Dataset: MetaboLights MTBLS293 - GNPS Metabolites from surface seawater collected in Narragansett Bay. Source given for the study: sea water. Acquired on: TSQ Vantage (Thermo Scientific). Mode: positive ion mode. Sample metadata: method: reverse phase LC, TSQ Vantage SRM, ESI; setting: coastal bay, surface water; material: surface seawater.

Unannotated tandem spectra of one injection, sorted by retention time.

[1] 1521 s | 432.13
# Mass	rel_int
413.2276	999
414.3380	289
391.0475	189
270.0001	125
408.7822	93
372.3590	65
415.1093	60
249.2654	52
297.2816	50
373.0332	50
309.0471	41
360.2482	34
261.2027	32
387.4522	31
375.3969	29
350.1519	28
381.1208	27
137.0713	26
371.4022	25
326.1713	23
247.1202	21
327.1932	21
363.1794	21

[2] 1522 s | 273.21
# Mass	rel_int
241.0340	999
199.0548	394
142.9516	235
161.0269	209
227.9461	194
255.0748	160
217.0329	108
258.9980	93
252.7508	57
230.8617	42
231.8654	38
227.0623	36
229.1778	33
251.8409	28
256.1338	28
129.1464	24
175.0947	23
258.1750	21

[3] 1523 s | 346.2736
# Mass	rel_int
264.2958	999
200.1775	619
346.2751	380
328.1447	302
240.1296	248
118.0947	179
239.1889	166
304.8885	148
105.0258	123
160.9723	103
157.1418	93
117.0833	85
178.9935	75
187.1510	65
140.9557	63
129.0601	56
304.2392	56
119.0782	56
211.0462	54
337.3768	53
329.1519	52
310.2867	48
310.9076	47
248.0990	37
212.9801	36
289.1970	36
275.0286	35
224.2338	31

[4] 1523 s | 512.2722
# Mass	rel_int
470.5509	999
264.2948	821
494.2472	520
334.1571	493
410.9826	416
406.2442	416
322.2557	398
369.2183	397
495.1720	379
345.2650	360
420.2274	333
414.0966	314
356.1482	304
332.2350	252
471.5323	250
385.9586	239
456.2924	234
416.9541	228
376.1710	209
186.1165	187
377.7992	105
301.3721	104
392.4672	98

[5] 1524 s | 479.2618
# Mass	rel_int
367.0968	999
317.1732	222
318.1468	154
319.1090	135
205.0182	49
156.1296	45
461.3291	44
183.0080	34
462.0200	34
254.9454	32
366.1128	28
397.2588	27
368.2173	27
395.9901	23

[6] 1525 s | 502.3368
# Mass	rel_int
295.1594	999
456.9320	386
485.1817	174
456.3408	91
316.8866	89
484.2847	25
391.9904	25
359.0811	22

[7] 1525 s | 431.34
# Mass	rel_int
413.2376	999
362.7932	91
333.1221	73
414.1816	65
371.0321	56
226.8862	38
396.3173	37
331.0849	37
304.0703	34
363.4187	28
385.0813	26
364.1770	26
395.1839	25
316.2653	24
387.3930	24
354.9120	21
337.3289	20

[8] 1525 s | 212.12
# Mass	rel_int
170.1176	999
195.0142	135
118.9988	110
93.9147	99
152.1281	71
194.0431	23

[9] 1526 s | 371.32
# Mass	rel_int
329.0508	999
259.1649	342
328.0510	239
128.9252	183
146.9150	174
353.1353	59
240.8410	59
330.1295	55
228.0791	38
227.1092	33
353.8764	33
220.2526	32
260.1454	27
350.1494	26
111.0884	24
355.3900	22

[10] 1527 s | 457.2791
# Mass	rel_int
441.1255	999
296.0972	944
295.1885	379
435.3316	140
439.3734	119
390.1762	102
434.5117	88
211.0006	85
304.3610	77
440.1245	67
405.2122	64
219.0811	59
437.2238	56
346.0512	52
212.9685	48
212.2608	44
425.3099	41
357.0172	40
168.8047	35
412.3999	35
197.8667	33
271.1994	32
400.1587	31
257.0305	29
287.1113	28
175.1177	26
292.2395	25
444.1700	25

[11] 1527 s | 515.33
# Mass	rel_int
295.1750	999
497.3410	360
455.2645	115
361.1840	114
416.1388	84
396.8798	81
457.0121	76
441.3240	60
418.8639	57
443.1186	50
434.4146	48
447.3460	46
349.9792	45
431.3173	45
471.0081	43
210.2055	43
473.3984	41
266.9000	37
237.2860	36
393.2500	35
500.2050	35
375.4438	33
476.6673	32
362.0710	32
458.2096	28
250.8769	27
371.9487	24
232.0516	23

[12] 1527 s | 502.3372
# Mass	rel_int
316.9060	999
296.2256	770
295.1789	689
485.7812	333
457.9926	297
484.9114	213
270.0242	165
467.2703	116
397.8790	96
462.0487	87
359.0527	84
445.0560	78
233.0829	77
367.0637	74
377.9843	68
443.0785	68
355.1395	64
459.3393	63
487.5955	61
318.0562	59
441.3647	55
397.0699	51
420.4041	51
488.2575	46
320.3178	42
345.8322	40
265.2071	39
421.3615	39

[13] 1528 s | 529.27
# Mass	rel_int
303.0773	999
511.4406	908
529.2696	360
471.5384	330
496.4233	306
510.6737	247
479.5110	230
263.0903	208
362.2221	188
413.0487	187
487.3520	184
405.4010	181
411.0114	165
199.1392	157
354.2493	145
483.1194	134
285.1631	134
448.4711	124
461.3163	122
446.4115	121
494.4489	117
363.1733	105
493.5024	93
200.2404	91
394.2190	70
449.3304	69
427.4407	57
393.0282	45

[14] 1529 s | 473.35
# Mass	rel_int
431.2315	999
413.2797	949
455.1671	180
456.1998	70
311.3448	53
295.0819	45
349.3118	42
430.3347	39
427.3189	39
207.2490	31
135.1463	30
350.9794	27
394.0638	24
283.1351	23
453.4621	22
411.4799	21

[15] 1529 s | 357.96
# Mass	rel_int
316.9305	999
301.1216	334
302.1576	60
276.2500	57
341.1643	51
339.2815	38
282.9610	37
252.1784	35
274.2721	31
316.1980	24
340.3158	24
299.2482	23
272.2826	21

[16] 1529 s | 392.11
# Mass	rel_int
148.9528	999
278.9134	267
149.8945	185
166.9019	142
280.1601	92
374.1568	57
355.6740	42
310.1668	38
363.9314	30
291.9541	29
261.9918	27
335.7600	22

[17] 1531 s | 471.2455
# Mass	rel_int
429.9598	999
217.9895	673
453.2937	160
176.9354	129
293.1118	114
244.2963	103
452.4033	73
407.9302	73
410.2976	72
286.0977	66
359.3733	59
384.0782	54
462.2361	51
327.8171	50
195.0878	49
454.1822	48
456.1956	48
447.5212	43
439.1755	34
448.0590	33
331.8014	33
387.2263	32
355.2802	31
383.1577	30
367.0829	30
261.8712	28
220.1120	26
413.0714	23

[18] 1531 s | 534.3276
# Mass	rel_int
517.1954	999
335.0974	880
371.1484	789
498.4490	704
307.1587	658
516.2382	629
428.1177	594
497.7702	546
506.1618	514
452.3875	509
257.2164	454
476.9521	410
493.3947	347
403.3301	334
277.9811	318
515.2943	291
415.2481	248
472.7013	204
476.4492	199
235.2757	147
223.1286	108
348.0000	48

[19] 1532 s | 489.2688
# Mass	rel_int
311.1099	999
471.3374	131
421.0302	87
377.3558	86
239.2832	77
442.2923	76
323.2647	69
245.0670	61
391.1544	54
399.9017	52
247.2304	45
409.2477	44
408.1431	43
259.1018	41
406.4165	41
338.2646	39
318.2301	30
181.1785	28
317.0056	27
371.9178	27
172.0343	26
188.9499	21

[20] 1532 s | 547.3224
# Mass	rel_int
295.3132	999
529.8019	947
510.8830	930
420.2875	713
294.6919	694
529.0544	597
457.3356	409
385.2285	392
347.9993	391
423.4141	381
490.3185	325
523.4751	320
487.2592	253
323.1451	250
442.0706	200
247.1935	185
502.2379	180
484.4677	147
459.6956	130
405.7834	128
369.2025	126
374.7839	124
410.7103	121
364.1212	115
447.4566	104
506.0367	80
409.1981	75
431.2500	59

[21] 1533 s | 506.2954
# Mass	rel_int
312.1035	999
311.1581	563
489.4401	112
381.1206	91
194.9461	79
471.2798	52
447.3057	51
434.9849	43
284.3346	30
498.8264	30
424.2895	25
323.1632	25
426.3196	21
322.0480	21
422.3445	20

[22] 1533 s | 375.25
# Mass	rel_int
357.1359	999
249.1193	826
212.9738	282
315.1798	175
332.1599	159
223.2013	154
292.1884	136
318.1830	128
301.2192	103
358.0989	83
325.2233	79
228.1382	73
347.0114	71
294.2272	70
293.2450	60
346.1492	58
344.3154	49
172.0799	49
326.1734	47
333.1118	44
248.0043	43
115.0350	40
284.3337	31
259.8676	31
339.0518	30
232.8049	29
286.1115	29
255.1406	27

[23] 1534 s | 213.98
# Mass	rel_int
172.8919	999
171.0584	723
195.1461	215
119.9722	196
196.1201	150
118.9685	125
158.0360	106
170.0741	94
185.1478	68
94.9290	68
167.1768	56
87.9786	53
177.1947	45
199.1837	45
192.0536	44
140.8989	41
128.9097	41
153.0811	35
159.0471	32
90.9621	28
94.0325	23

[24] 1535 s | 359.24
# Mass	rel_int
317.9356	999
317.1513	557
278.0305	422
341.1665	408
341.7033	216
265.3169	201
315.3358	196
331.3637	195
233.0388	178
139.0794	160
223.2577	156
276.0369	155
178.1133	125
357.6869	125
316.3807	120
260.3195	104
226.2287	97
148.9023	97
270.9752	94
169.1615	88
343.3063	80
291.2645	79
345.0911	77
302.1759	77
299.1549	76
239.1394	71
129.0853	70
340.2803	69

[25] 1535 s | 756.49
# Mass	rel_int
285.3013	999
495.3175	605
511.2995	516
727.1319	259
582.1324	251
738.0922	249
741.3488	247
620.8140	141
388.2820	141
721.6266	115
684.3101	60
656.1285	51
636.2950	49
683.1667	29
575.4167	25

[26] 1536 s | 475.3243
# Mass	rel_int
418.9590	999
457.3075	617
433.2487	360
363.2539	305
432.1126	281
414.1433	260
431.3142	204
415.3735	189
434.3667	73
330.1115	59
444.2764	51
456.7067	49
472.7101	42
458.4463	41
430.3155	40
388.1530	39

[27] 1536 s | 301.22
# Mass	rel_int
255.0943	999
173.0488	867
283.2477	205
301.2206	145
259.1459	54
273.7393	39
242.0594	33
257.3092	29
272.1903	28
260.1164	27
133.0274	26
230.0828	26
273.0868	26
203.0958	25
237.1659	24
249.2536	23
183.0382	22
284.2168	21
240.9880	20

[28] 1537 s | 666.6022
# Mass	rel_int
607.2798	999
547.5161	220
436.4034	134
365.0386	127
605.5726	113
629.8259	98
648.0720	97
606.3877	91
546.3087	90
609.3096	90
367.2560	88
499.5193	85
532.0951	66
481.1214	58
548.6523	54
376.3645	53
625.2909	46
220.1990	45
608.6606	41
495.3640	37
599.2075	36
594.1270	23
602.7220	22

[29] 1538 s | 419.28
# Mass	rel_int
293.2223	999
401.1831	302
294.2226	147
376.2479	106
345.1647	96
256.9140	87
155.0042	84
391.2832	83
402.3013	73
391.8045	71
223.0020	70
359.1709	69
241.0934	65
295.0345	62
340.9211	62
334.1786	62
351.2555	61
383.8914	56
261.1540	54
401.6891	54
319.1967	50
388.4267	46
291.7037	40
290.2961	40
238.1979	33
373.8849	31
168.0485	31
232.1954	29

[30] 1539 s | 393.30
# Mass	rel_int
375.1542	999
281.1091	537
149.9722	517
266.9702	416
149.1305	403
307.1915	398
351.4119	312
311.2102	298
258.9688	280
258.1827	274
265.2392	245
127.0182	242
300.9109	230
376.0634	217
310.2433	215
288.0456	215
261.1361	215
175.1398	210
308.8126	183
348.1404	181
315.1996	180
276.9749	176
151.1183	171
278.9820	164
365.1094	160
369.6511	135
306.1230	131
297.0284	129
